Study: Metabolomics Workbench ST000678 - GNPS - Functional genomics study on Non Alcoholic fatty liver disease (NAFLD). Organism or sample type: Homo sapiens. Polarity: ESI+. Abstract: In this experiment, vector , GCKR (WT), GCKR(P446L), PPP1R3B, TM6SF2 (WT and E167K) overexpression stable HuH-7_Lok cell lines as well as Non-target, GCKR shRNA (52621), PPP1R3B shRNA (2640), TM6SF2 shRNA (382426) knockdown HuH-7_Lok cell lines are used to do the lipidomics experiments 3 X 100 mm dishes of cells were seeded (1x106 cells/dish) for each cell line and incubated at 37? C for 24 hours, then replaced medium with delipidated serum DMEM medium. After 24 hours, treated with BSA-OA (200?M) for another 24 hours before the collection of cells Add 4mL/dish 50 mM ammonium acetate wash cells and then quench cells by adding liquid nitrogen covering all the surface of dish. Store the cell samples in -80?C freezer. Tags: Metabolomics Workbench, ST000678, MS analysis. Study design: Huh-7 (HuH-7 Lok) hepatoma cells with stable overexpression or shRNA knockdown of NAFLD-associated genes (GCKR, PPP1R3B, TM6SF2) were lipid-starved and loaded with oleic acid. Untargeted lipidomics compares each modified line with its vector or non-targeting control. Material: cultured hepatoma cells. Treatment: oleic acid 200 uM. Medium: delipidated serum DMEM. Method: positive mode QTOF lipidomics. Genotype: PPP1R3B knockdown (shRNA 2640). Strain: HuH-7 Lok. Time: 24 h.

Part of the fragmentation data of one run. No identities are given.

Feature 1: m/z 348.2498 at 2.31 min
113.0596,9; 220.1282,8; 235.1532,8; 307.3130,9; 313.1820,8; 313.2687,9; 331.1461,19; 331.1824,7; 331.2872,20; 348.2504,100

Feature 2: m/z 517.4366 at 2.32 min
59.0628,19; 119.0792,6; 397.1857,7; 457.1827,7; 459.1923,5; 461.1909,26; 482.3275,7; 482.3832,18; 500.3505,14; 517.4363,100

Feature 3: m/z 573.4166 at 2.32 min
217.0608,2; 261.0308,2; 317.1913,6; 434.3150,2; 453.1836,18; 469.1229,3; 513.2570,3; 555.3836,2; 556.3564,5; 573.4146,100

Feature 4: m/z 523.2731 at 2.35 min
59.0630,9; 184.0688,1; 211.0906,2; 225.0634,1; 331.1445,2; 366.3264,2; 463.2965,2; 487.3394,8; 505.3271,2; 523.2711,100

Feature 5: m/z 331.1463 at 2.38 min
149.0203,8; 205.1005,6; 220.1248,61; 223.1498,6; 225.0731,6; 235.1483,59; 251.1451,8; 314.1474,14; 314.2748,13; 331.1455,100

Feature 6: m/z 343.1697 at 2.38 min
163.0813,10; 179.0842,11; 183.0782,7; 207.0806,22; 223.1148,9; 301.1381,11; 302.1460,100; 325.1558,28; 326.3188,9; 343.1708,93

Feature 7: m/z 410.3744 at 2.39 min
59.0634,25; 132.1368,7; 279.0815,2; 322.3087,9; 322.3205,2; 393.2170,2; 393.2912,6; 393.3696,3; 393.3869,5; 410.3797,100

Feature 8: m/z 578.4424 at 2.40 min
119.0849,5; 270.2772,8; 282.2757,8; 300.2887,100; 301.1407,3; 533.2585,4; 533.2861,12

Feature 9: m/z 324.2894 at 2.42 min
121.0986,7; 149.0241,100; 205.0870,42; 240.1131,8; 279.1555,70; 289.2623,6; 307.1726,6; 307.2315,5; 307.2628,8; 324.2870,83

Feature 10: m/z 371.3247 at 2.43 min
59.0625,49; 129.0602,13; 270.0753,6; 310.2866,9; 311.2504,6; 326.3102,9; 353.3329,10; 354.3019,5; 354.3564,7; 371.3280,100

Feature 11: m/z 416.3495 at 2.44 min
59.0640,36; 119.0844,34; 335.2470,9; 381.3298,25; 398.3152,14; 399.2403,13; 399.3045,7; 399.3333,19; 399.3542,20; 416.3492,100

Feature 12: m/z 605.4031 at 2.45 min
301.1394,54; 327.2276,100

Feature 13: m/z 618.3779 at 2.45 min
88.1125,12; 336.1885,2; 347.1730,5; 400.1737,5; 455.3357,8; 531.2773,3; 577.4733,6; 601.3246,3; 601.3904,5; 618.3720,100

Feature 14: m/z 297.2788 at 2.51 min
121.0295,3; 149.0222,100; 150.0263,98; 205.0873,8; 206.0890,23; 247.2380,5; 256.2628,4; 265.2506,8; 280.1620,40; 297.2794,12

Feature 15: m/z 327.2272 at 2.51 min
98.9853,4; 152.0586,2; 153.0666,1; 155.0829,1; 174.9921,2; 226.1052,1; 233.0369,1; 251.0065,2; 310.2775,1; 327.2250,100

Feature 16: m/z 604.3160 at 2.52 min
185.0753,1; 263.1590,1; 321.2106,13; 322.2143,11; 441.3190,2; 604.3139,100

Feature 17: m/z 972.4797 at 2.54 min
525.1801,3; 581.2421,20; 637.3026,100; 638.3110,13; 654.3302,43; 655.3307,4; 972.4798,28

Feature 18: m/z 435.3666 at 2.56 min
133.0901,31; 151.0990,13; 239.1514,48; 315.3201,19; 353.2667,15; 377.1246,26; 400.3179,16; 417.3039,28; 417.3302,25; 435.3680,100

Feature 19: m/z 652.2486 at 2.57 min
579.2381,8; 634.3304,9; 635.2426,7; 635.2866,100; 635.3369,33; 637.2794,7; 637.3026,10; 637.3307,9; 644.3372,22; 645.3085,20

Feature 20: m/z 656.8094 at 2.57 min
525.1790,6; 527.1828,9; 581.2426,22; 582.2428,10; 583.2455,38; 637.3023,70; 639.3099,100; 640.3125,13; 654.3276,12; 656.8060,24

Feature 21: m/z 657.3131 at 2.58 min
527.1809,3; 528.1873,5; 581.2405,6; 582.2415,5; 583.2476,10; 584.2500,26; 637.3015,17; 638.3043,14; 639.3054,8; 640.3130,100

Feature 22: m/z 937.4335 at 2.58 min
301.1395,39; 583.3784,3; 637.3047,7; 638.3066,6; 659.2863,100; 937.4359,99

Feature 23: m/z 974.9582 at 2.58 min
581.2401,13; 637.3029,100; 638.3071,15; 639.3023,8; 640.3145,4; 654.3293,21; 655.3361,4; 659.2845,71; 660.2838,6; 974.9564,67

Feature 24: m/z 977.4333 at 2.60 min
659.2868,100; 660.2905,8; 977.4361,82

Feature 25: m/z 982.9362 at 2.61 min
581.2430,12; 637.3053,88; 638.3065,5; 654.3293,22; 675.2599,100; 982.9442,55

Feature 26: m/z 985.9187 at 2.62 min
637.2999,11; 638.3105,5; 654.3385,3; 655.3347,3; 659.2828,64; 660.2909,35; 675.2618,77; 676.2604,39; 682.3585,11; 985.9243,100

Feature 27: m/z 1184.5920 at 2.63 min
397.2009,5; 531.2747,100; 548.2996,14; 637.3059,5; 1184.6006,50

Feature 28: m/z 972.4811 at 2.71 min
581.2418,16; 637.3035,100; 638.3070,10; 654.3301,33; 972.4773,24

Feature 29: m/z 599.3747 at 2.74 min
119.0842,3; 163.1106,3; 179.1046,4; 219.1746,27; 364.1858,12; 470.2264,59; 526.2810,8; 526.3038,4; 531.2736,24; 599.3800,100

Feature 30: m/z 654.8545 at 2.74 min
337.0233,4; 393.0871,4; 525.1785,13; 581.2418,47; 582.2446,12; 637.3044,100; 638.3090,42
